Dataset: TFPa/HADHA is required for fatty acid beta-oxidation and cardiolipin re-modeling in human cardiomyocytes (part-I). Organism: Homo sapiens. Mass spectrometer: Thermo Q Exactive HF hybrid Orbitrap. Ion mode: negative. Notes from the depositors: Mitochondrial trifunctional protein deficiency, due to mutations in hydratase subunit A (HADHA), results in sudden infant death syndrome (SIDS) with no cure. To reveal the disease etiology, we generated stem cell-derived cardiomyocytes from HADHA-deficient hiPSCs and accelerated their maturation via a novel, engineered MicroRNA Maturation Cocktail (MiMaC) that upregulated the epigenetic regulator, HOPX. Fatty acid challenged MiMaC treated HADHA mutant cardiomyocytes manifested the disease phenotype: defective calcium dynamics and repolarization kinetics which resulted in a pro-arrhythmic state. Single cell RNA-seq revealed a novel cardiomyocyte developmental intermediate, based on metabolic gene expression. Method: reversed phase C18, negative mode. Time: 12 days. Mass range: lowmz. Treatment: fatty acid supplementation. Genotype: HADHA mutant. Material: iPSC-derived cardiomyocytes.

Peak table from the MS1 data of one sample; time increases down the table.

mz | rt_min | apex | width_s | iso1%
203.028 | 0.55 | 1.6e5 | 4 | -
123.019 | 0.55 | 1.3e5 | 5 | -
132.029 | 0.55 | 1.0e6 | 3 | -
487.198 | 0.55 | 5.2e5 | 2 | -
174.001 | 0.55 | 4.8e5 | 3 | -
185.111 | 0.55 | 4.4e5 | 2 | -
490.172 | 0.55 | 3.1e5 | 2 | -
463.153 | 0.55 | 2.4e5 | 2 | 14
140.986 | 0.55 | 1.5e5 | 4 | -
289.087 | 0.56 | 1.0e6 | 2 | 24
146.965 | 0.56 | 8.2e5 | 3 | -
299.132 | 0.56 | 5.7e5 | 2 | -
241.181 | 0.56 | 4.0e5 | 3 | -
215.032 | 0.56 | 3.8e5 | 5 | -
111.019 | 0.56 | 2.1e5 | 12 | -
142.040 | 0.56 | 2.1e5 | 10 | -
135.029 | 0.56 | 2.0e5 | 7 | -
421.299 | 0.56 | 2.0e5 | 3 | -
357.184 | 0.56 | 1.9e5 | 2 | -
136.051 | 0.56 | 1.4e5 | 9 | -
157.122 | 0.57 | 1.3e6 | 2 | 13
433.155 | 0.57 | 6.6e5 | 2 | -
381.228 | 0.57 | 5.9e5 | 3 | 23
367.213 | 0.57 | 2.8e5 | 3 | -
156.056 | 0.57 | 1.6e5 | 10 | -
171.067 | 0.57 | 1.6e5 | 11 | -
445.187 | 0.58 | 2.0e5 | 3 | -
606.075 | 0.58 | 1.6e5 | 7 | -
146.965 | 0.58 | 1.2e6 | 4 | -
171.946 | 0.58 | 4.4e5 | 4 | -
273.092 | 0.58 | 2.4e5 | 3 | -
194.905 | 0.58 | 1.8e5 | 4 | -
100.932 | 0.59 | 1.5e6 | 2 | -
449.174 | 0.60 | 1.1e6 | 2 | -
297.153 | 0.60 | 1.1e6 | 3 | 18
239.059 | 0.60 | 5.8e5 | 2 | -
460.206 | 0.60 | 4.7e5 | 2 | -
451.170 | 0.60 | 3.0e5 | 2 | -
267.196 | 0.60 | 3.0e5 | 2 | -
212.056 | 0.60 | 2.0e5 | 5 | -
223.028 | 0.60 | 1.6e5 | 2 | -
475.224 | 0.61 | 3.1e5 | 2 | -
199.170 | 0.61 | 2.4e5 | 3 | -
257.176 | 0.61 | 1.7e5 | 2 | -
547.255 | 0.61 | 1.6e5 | 2 | -
223.134 | 0.62 | 2.8e5 | 2 | -
116.933 | 0.62 | 2.3e5 | 5 | -
108.019 | 0.62 | 1.7e5 | 9 | -
133.013 | 0.62 | 8.0e5 | 3 | -
106.040 | 0.62 | 6.1e5 | 27 | -
143.915 | 0.62 | 3.2e5 | 3 | -
231.023 | 0.62 | 2.6e5 | 4 | -
118.003 | 0.62 | 2.0e5 | 10 | -
337.063 | 0.62 | 2.0e5 | 5 | -
315.081 | 0.62 | 1.4e5 | 5 | -
212.014 | 0.63 | 4.1e5 | 5 | -
212.059 | 0.63 | 3.3e5 | 12 | -
119.946 | 0.63 | 2.4e5 | 5 | -
212.094 | 0.63 | 1.9e5 | 5 | -
243.196 | 0.64 | 8.8e5 | 2 | -
171.138 | 0.65 | 7.5e5 | 2 | -
117.018 | 0.65 | 6.8e5 | 5 | -
359.045 | 0.65 | 3.1e5 | 8 | -
225.986 | 0.65 | 2.3e5 | 7 | -
513.122 | 0.65 | 2.2e5 | 4 | -
345.029 | 0.65 | 1.6e5 | 4 | -
241.217 | 0.65 | 1.4e5 | 3 | -
250.031 | 0.65 | 1.1e6 | 3 | -
230.049 | 0.65 | 9.0e5 | 3 | -
228.049 | 0.65 | 7.2e5 | 3 | -
117.927 | 0.65 | 5.5e5 | 4 | -
197.154 | 0.65 | 5.3e5 | 2 | -
102.055 | 0.65 | 4.2e5 | 3 | -
344.135 | 0.65 | 3.6e5 | 5 | -
104.034 | 0.65 | 2.6e5 | 2 | -
214.033 | 0.65 | 1.5e5 | 7 | -
168.027 | 0.66 | 1.5e6 | 3 | -
131.045 | 0.66 | 1.5e6 | 2 | -
244.064 | 0.66 | 1.3e6 | 3 | -
145.050 | 0.66 | 1.2e6 | 2 | -
114.803 | 0.66 | 1.1e6 | 2 | -
241.012 | 0.66 | 1.1e6 | 2 | -
133.065 | 0.66 | 9.2e5 | 2 | -
669.438 | 0.66 | 8.8e5 | 2 | 23
118.558 | 0.66 | 8.5e5 | 2 | -
489.213 | 0.66 | 8.2e5 | 2 | -
429.192 | 0.66 | 7.7e5 | 2 | -
293.176 | 0.66 | 7.4e5 | 4 | -
112.293 | 0.66 | 7.4e5 | 3 | -
365.118 | 0.66 | 6.8e5 | 3 | -
158.938 | 0.66 | 6.4e5 | 3 | -
131.081 | 0.66 | 6.4e5 | 2 | -
118.050 | 0.66 | 5.8e5 | 3 | -
115.051 | 0.66 | 5.3e5 | 2 | -
236.015 | 0.66 | 4.9e5 | 5 | -
202.987 | 0.66 | 4.7e5 | 2 | -
328.059 | 0.66 | 2.4e5 | 3 | -
115.039 | 0.66 | 1.8e5 | 4 | -
331.267 | 0.67 | 1.1e6 | 3 | -
271.228 | 0.67 | 8.7e5 | 2 | -
184.043 | 0.67 | 7.6e5 | 3 | -
321.174 | 0.67 | 6.0e5 | 2 | -
269.088 | 0.67 | 1.7e5 | 3 | -
293.212 | 0.68 | 1.4e6 | 2 | -
279.164 | 0.68 | 1.1e6 | 2 | -
394.263 | 0.68 | 5.2e5 | 4 | -
358.151 | 0.68 | 4.8e5 | 4 | -
465.168 | 0.68 | 4.3e5 | 4 | -
171.102 | 0.68 | 1.5e5 | 11 | -
212.131 | 0.69 | 7.2e5 | 21 | -
225.186 | 0.69 | 6.8e5 | 2 | -
309.174 | 0.69 | 1.5e6 | 1 | -
540.110 | 0.69 | 3.8e5 | 4 | -
159.975 | 0.69 | 3.8e5 | 14 | -
139.006 | 0.69 | 2.9e5 | 4 | -
101.932 | 0.69 | 2.7e5 | 5 | -
133.013 | 0.70 | 1.4e6 | 6 | -
269.212 | 0.70 | 1.2e6 | 4 | 19
132.019 | 0.70 | 6.0e5 | 18 | -
231.023 | 0.70 | 2.6e5 | 10 | -
315.081 | 0.70 | 1.5e5 | 7 | -
154.011 | 0.70 | 1.4e5 | 2 | -
212.016 | 0.71 | 6.2e5 | 3 | -
472.328 | 0.71 | 5.0e5 | 3 | -
285.164 | 0.71 | 1.5e6 | 1 | -
299.180 | 0.71 | 1.3e6 | 1 | -
197.097 | 0.72 | 8.5e5 | 1 | -
134.894 | 0.72 | 7.5e5 | 18 | -
295.228 | 0.72 | 6.1e5 | 2 | -
197.154 | 0.72 | 4.4e5 | 2 | -
225.149 | 0.72 | 3.9e5 | 1 | -
185.154 | 0.72 | 3.7e5 | 2 | -
229.181 | 0.72 | 3.6e5 | 2 | -
136.891 | 0.72 | 2.6e5 | 33 | -
410.162 | 0.72 | 2.3e5 | 2 | -
116.933 | 0.72 | 2.1e5 | 3 | -
171.138 | 0.72 | 2.1e5 | 2 | -
171.946 | 0.72 | 1.5e5 | 9 | -
223.170 | 0.73 | 1.1e6 | 2 | 19
487.234 | 0.73 | 1.0e6 | 1 | 32
227.201 | 0.73 | 9.2e5 | 2 | -
319.228 | 0.73 | 6.3e5 | 1 | -
385.178 | 0.73 | 3.7e5 | 1 | -
428.874 | 0.73 | 2.8e5 | 1 | -
297.244 | 0.73 | 2.8e5 | 2 | -
212.055 | 0.73 | 2.2e5 | 3 | -
115.002 | 0.73 | 2.2e5 | 17 | -
430.870 | 0.73 | 1.9e5 | 1 | -
162.838 | 0.73 | 1.7e5 | 31 | -
139.039 | 0.74 | 3.9e5 | 3 | -
133.013 | 0.75 | 1.4e6 | 11 | -
236.015 | 0.75 | 2.0e5 | 15 | -
146.965 | 0.75 | 1.5e6 | 6 | -
204.004 | 0.75 | 1.6e5 | 13 | -
107.024 | 0.76 | 2.2e5 | 30 | -
431.193 | 0.76 | 1.5e5 | 5 | 20
116.971 | 0.76 | 1.3e5 | 3 | -
212.065 | 0.79 | 1.4e6 | 3 | -
212.059 | 0.79 | 4.3e5 | 42 | -
116.927 | 0.80 | 1.3e6 | 7 | -
143.915 | 0.80 | 6.3e5 | 9 | -
118.040 | 0.80 | 5.6e5 | 15 | -
127.000 | 0.81 | 7.7e5 | 17 | -
142.040 | 0.81 | 1.9e5 | 17 | -
116.933 | 0.81 | 1.7e5 | 3 | -
194.905 | 0.81 | 1.5e5 | 14 | -
132.029 | 0.81 | 8.3e5 | 5 | -
120.056 | 0.81 | 4.6e5 | 17 | 5
171.910 | 0.81 | 1.5e5 | 22 | -
158.975 | 0.83 | 1.3e6 | 3 | -
212.056 | 0.83 | 2.2e5 | 6 | -
122.035 | 0.83 | 2.1e5 | 4 | -
212.015 | 0.84 | 5.9e5 | 12 | -
146.965 | 0.84 | 1.5e6 | 7 | -
325.184 | 0.84 | 7.4e5 | 6 | 18
212.127 | 0.84 | 3.3e5 | 4 | 21
223.170 | 0.84 | 2.4e5 | 4 | -
117.927 | 0.84 | 1.8e5 | 26 | -
132.019 | 0.85 | 5.7e5 | 14 | 12
109.040 | 0.87 | 3.8e5 | 12 | -
385.179 | 0.88 | 1.3e5 | 4 | 25
160.841 | 0.89 | 1.6e5 | 18 | -
116.928 | 0.90 | 1.5e6 | 2 | -
271.228 | 0.90 | 4.0e5 | 7 | 19
474.344 | 0.90 | 3.3e5 | 4 | 26
388.156 | 0.90 | 1.4e5 | 5 | -
212.021 | 0.91 | 3.9e5 | 11 | -
212.927 | 0.91 | 1.7e5 | 2 | -
211.227 | 0.91 | 1.7e5 | 3 | -
273.092 | 0.92 | 2.3e5 | 4 | -
199.170 | 0.93 | 7.3e5 | 6 | -
116.928 | 0.94 | 1.3e6 | 2 | -
133.013 | 0.94 | 8.7e5 | 4 | -
136.051 | 0.94 | 1.4e5 | 46 | -
456.335 | 0.96 | 3.2e5 | 5 | 27
212.056 | 0.96 | 2.3e5 | 4 | -
249.186 | 0.97 | 4.8e5 | 6 | 19
253.217 | 0.97 | 4.6e5 | 5 | 23
353.212 | 0.97 | 3.1e5 | 5 | -
116.971 | 0.98 | 1.4e5 | 13 | -
339.200 | 0.99 | 1.2e6 | 7 | 18
509.289 | 0.99 | 3.8e5 | 5 | -
483.355 | 0.99 | 2.6e5 | 6 | 13
233.154 | 0.99 | 2.5e5 | 4 | -
466.365 | 0.99 | 1.6e5 | 5 | 19
297.244 | 1.01 | 6.2e5 | 6 | -
116.024 | 1.01 | 2.8e5 | 64 | -
480.381 | 1.01 | 1.7e5 | 5 | -
116.971 | 1.01 | 1.5e5 | 2 | -
100.932 | 1.02 | 1.1e6 | 3 | -
133.013 | 1.02 | 9.6e5 | 8 | -
500.279 | 1.02 | 9.1e5 | 5 | 32
212.019 | 1.02 | 6.7e5 | 3 | 11
500.360 | 1.02 | 4.7e5 | 4 | 30
212.135 | 1.02 | 3.5e5 | 3 | 21
602.347 | 1.02 | 1.8e5 | 3 | 31
486.344 | 1.02 | 1.4e5 | 4 | -
214.681 | 1.02 | 1.4e5 | 2 | -
132.029 | 1.03 | 4.9e5 | 17 | -
212.015 | 1.05 | 5.3e5 | 6 | 11
100.932 | 1.06 | 9.2e5 | 2 | -
120.055 | 1.06 | 4.1e5 | 2 | -
303.233 | 1.06 | 3.4e5 | 5 | 24
132.019 | 1.07 | 4.7e5 | 9 | -
221.154 | 1.07 | 3.5e5 | 4 | -
506.349 | 1.07 | 1.8e5 | 4 | 18
279.233 | 1.08 | 4.8e5 | 5 | 16
482.349 | 1.08 | 2.1e5 | 4 | -
134.894 | 1.08 | 8.1e5 | 11 | -
225.186 | 1.08 | 7.4e5 | 5 | 15
146.035 | 1.08 | 1.6e5 | 24 | -
115.029 | 1.08 | 1.5e5 | 30 | -
431.193 | 1.08 | 1.4e5 | 8 | -
109.040 | 1.09 | 3.9e5 | 22 | -
250.145 | 1.09 | 1.8e5 | 4 | -
133.013 | 1.10 | 6.9e5 | 2 | -
212.056 | 1.12 | 2.2e5 | 5 | -
116.971 | 1.14 | 1.9e5 | 9 | -
116.928 | 1.14 | 1.3e6 | 3 | -
119.946 | 1.14 | 3.9e5 | 28 | -
108.019 | 1.14 | 1.5e5 | 15 | -
100.933 | 1.15 | 1.1e6 | 3 | -
127.000 | 1.15 | 7.1e5 | 4 | -
112.984 | 1.15 | 1.6e5 | 10 | -
116.927 | 1.16 | 1.3e6 | 2 | -
100.932 | 1.17 | 1.2e6 | 11 | -
528.274 | 1.17 | 5.8e5 | 4 | 31
106.040 | 1.17 | 5.4e5 | 9 | -
429.205 | 1.17 | 5.4e5 | 4 | 30
415.189 | 1.17 | 3.8e5 | 4 | 26
405.161 | 1.17 | 2.1e5 | 4 | -
212.131 | 1.20 | 7.4e5 | 24 | -
546.282 | 1.20 | 5.5e5 | 5 | -
120.056 | 1.20 | 5.0e5 | 19 | -
522.237 | 1.20 | 3.0e5 | 5 | 26
549.256 | 1.20 | 2.7e5 | 4 | 13
532.266 | 1.20 | 2.1e5 | 5 | -
486.260 | 1.20 | 1.9e5 | 4 | -
628.285 | 1.20 | 1.7e5 | 5 | 23
118.040 | 1.21 | 5.1e5 | 14 | -
554.347 | 1.22 | 8.5e5 | 3 | 29
431.301 | 1.22 | 2.0e5 | 5 | 18
212.016 | 1.23 | 6.5e5 | 3 | -
540.331 | 1.23 | 2.3e5 | 3 | 38
473.283 | 1.23 | 1.4e5 | 6 | -
212.020 | 1.25 | 7.1e5 | 2 | -
212.135 | 1.26 | 3.4e5 | 5 | -
165.040 | 1.26 | 1.9e5 | 6 | -
146.965 | 1.26 | 1.2e6 | 5 | -
458.349 | 1.27 | 1.2e6 | 4 | 29
116.927 | 1.27 | 1.0e6 | 5 | -
118.040 | 1.27 | 4.5e5 | 3 | -
301.160 | 1.27 | 4.2e5 | 4 | 29
444.333 | 1.27 | 3.0e5 | 3 | 29
122.035 | 1.27 | 2.8e5 | 23 | -
398.328 | 1.29 | 2.7e5 | 4 | 25
344.281 | 1.30 | 3.0e5 | 4 | -
107.024 | 1.30 | 2.4e5 | 25 | -
299.202 | 1.31 | 3.8e5 | 3 | 22
236.971 | 1.31 | 1.4e5 | 12 | -
212.093 | 1.32 | 2.4e5 | 13 | -
212.926 | 1.32 | 1.7e5 | 2 | -
211.228 | 1.32 | 1.6e5 | 2 | -
133.040 | 1.32 | 1.3e5 | 40 | -
109.039 | 1.33 | 4.1e5 | 8 | -
208.352 | 1.33 | 1.4e5 | 4 | -
133.013 | 1.33 | 9.9e5 | 10 | 4
530.302 | 1.33 | 6.7e5 | 4 | 35
524.300 | 1.33 | 4.1e5 | 6 | 42
557.321 | 1.33 | 3.5e5 | 2 | 23
491.239 | 1.33 | 2.9e5 | 3 | -
480.310 | 1.33 | 2.8e5 | 3 | -
622.334 | 1.33 | 2.7e5 | 3 | 27
556.325 | 1.33 | 2.5e5 | 3 | -
636.350 | 1.33 | 2.1e5 | 3 | -
502.294 | 1.33 | 2.1e5 | 4 | -
203.057 | 1.33 | 1.4e5 | 15 | -
452.278 | 1.34 | 8.8e5 | 4 | -
566.347 | 1.34 | 2.0e5 | 4 | -
376.307 | 1.34 | 1.9e5 | 4 | -
431.302 | 1.34 | 1.4e5 | 4 | -
580.363 | 1.36 | 9.1e5 | 5 | 35
299.259 | 1.36 | 3.8e5 | 5 | -
502.375 | 1.36 | 2.0e5 | 4 | 18
114.935 | 1.36 | 4.5e5 | 47 | -
187.097 | 1.36 | 1.9e5 | 4 | -
453.282 | 1.36 | 1.8e5 | 3 | 18
212.128 | 1.37 | 5.0e5 | 2 | -
146.965 | 1.39 | 1.3e6 | 4 | -
478.294 | 1.39 | 5.2e5 | 4 | 26
116.933 | 1.39 | 2.2e5 | 10 | -
489.278 | 1.39 | 2.0e5 | 5 | 18
470.349 | 1.42 | 3.3e5 | 4 | 36
212.132 | 1.42 | 7.1e5 | 13 | -
528.310 | 1.42 | 3.1e5 | 4 | 36
424.344 | 1.42 | 2.0e5 | 4 | 45
484.365 | 1.43 | 1.3e6 | 4 | 32
212.021 | 1.44 | 5.0e5 | 4 | -
146.965 | 1.45 | 1.4e6 | 6 | -
277.217 | 1.45 | 1.1e6 | 4 | 17
171.102 | 1.45 | 4.0e5 | 4 | -
157.122 | 1.46 | 3.2e5 | 117 | 11
580.363 | 1.48 | 1.2e6 | 4 | 31
212.128 | 1.48 | 4.9e5 | 3 | -
253.217 | 1.48 | 1.5e5 | 5 | -
142.040 | 1.48 | 2.0e5 | 34 | -
301.160 | 1.49 | 1.1e6 | 4 | 24
566.347 | 1.49 | 3.1e5 | 4 | 29
100.932 | 1.50 | 1.4e6 | 2 | -
568.362 | 1.51 | 6.6e5 | 4 | 35
212.014 | 1.51 | 3.9e5 | 4 | -
554.347 | 1.51 | 2.5e5 | 4 | 29
538.352 | 1.52 | 3.3e5 | 4 | 37
212.097 | 1.54 | 1.7e5 | 14 | -
264.160 | 1.54 | 1.6e5 | 10 | -
518.286 | 1.56 | 2.5e5 | 4 | 37
494.243 | 1.56 | 1.9e5 | 3 | 17
134.894 | 1.57 | 6.3e5 | 15 | -
120.056 | 1.57 | 4.8e5 | 14 | -
339.233 | 1.57 | 4.4e5 | 5 | 22
136.891 | 1.57 | 2.1e5 | 14 | -
540.367 | 1.57 | 2.1e5 | 3 | 17
212.056 | 1.59 | 2.1e5 | 21 | -
121.943 | 1.60 | 1.3e5 | 14 | -
116.927 | 1.61 | 1.2e6 | 5 | -
132.019 | 1.61 | 6.3e5 | 26 | -
122.035 | 1.61 | 2.6e5 | 7 | -
243.953 | 1.61 | 1.4e5 | 10 | -
358.296 | 1.61 | 3.3e5 | 5 | 18
212.128 | 1.62 | 6.8e5 | 11 | -
212.134 | 1.63 | 5.6e5 | 5 | -
212.087 | 1.64 | 1.0e6 | 79 | -
212.018 | 1.64 | 7.2e5 | 14 | -
116.927 | 1.64 | 8.0e5 | 2 | -
132.019 | 1.64 | 5.9e5 | 8 | -
636.350 | 1.65 | 2.5e5 | 4 | 47
133.013 | 1.66 | 8.1e5 | 4 | 5
544.319 | 1.66 | 4.4e5 | 4 | 35
570.342 | 1.67 | 2.0e5 | 4 | -
174.040 | 1.67 | 1.8e5 | 4 | -
505.255 | 1.67 | 2.6e5 | 3 | 14
571.337 | 1.67 | 2.4e5 | 4 | -
494.325 | 1.67 | 2.1e5 | 4 | 34
650.366 | 1.67 | 2.0e5 | 3 | -
421.273 | 1.68 | 2.0e5 | 7 | -
361.260 | 1.68 | 1.5e5 | 3 | -
212.131 | 1.69 | 7.6e5 | 23 | -
422.281 | 1.71 | 2.3e5 | 3 | -
146.965 | 1.72 | 1.4e6 | 5 | -
116.927 | 1.72 | 1.2e6 | 4 | -
385.236 | 1.72 | 8.5e5 | 4 | 23
127.000 | 1.72 | 7.6e5 | 22 | -
106.040 | 1.72 | 6.3e5 | 35 | -
212.015 | 1.72 | 6.1e5 | 8 | -
371.220 | 1.72 | 5.8e5 | 3 | 25
118.040 | 1.72 | 5.6e5 | 26 | -
109.040 | 1.72 | 4.5e5 | 80 | -
388.210 | 1.72 | 3.4e5 | 3 | -
607.474 | 1.72 | 3.2e5 | 3 | 45
122.035 | 1.72 | 2.9e5 | 23 | -
107.024 | 1.72 | 2.3e5 | 94 | -
142.040 | 1.72 | 2.1e5 | 28 | -
403.158 | 1.72 | 1.9e5 | 3 | -
635.509 | 1.72 | 1.9e5 | 3 | -
402.276 | 1.72 | 1.7e5 | 3 | -
544.302 | 1.72 | 1.6e5 | 3 | -
311.169 | 1.72 | 1.6e5 | 16 | -
467.239 | 1.72 | 1.5e5 | 3 | -
368.247 | 1.72 | 1.5e5 | 7 | -
339.210 | 1.72 | 3.4e5 | 3 | 28
361.192 | 1.72 | 3.3e5 | 3 | -
387.215 | 1.72 | 2.0e5 | 3 | -
629.456 | 1.72 | 1.5e5 | 2 | -
201.025 | 1.73 | 4.9e5 | 103 | -
208.351 | 1.73 | 1.4e5 | 4 | -
215.899 | 1.73 | 1.4e5 | 4 | -
393.285 | 1.75 | 1.4e5 | 5 | -
119.946 | 1.76 | 4.3e5 | 11 | -
219.175 | 1.76 | 1.8e5 | 5 | -
246.981 | 1.77 | 1.7e5 | 19 | -
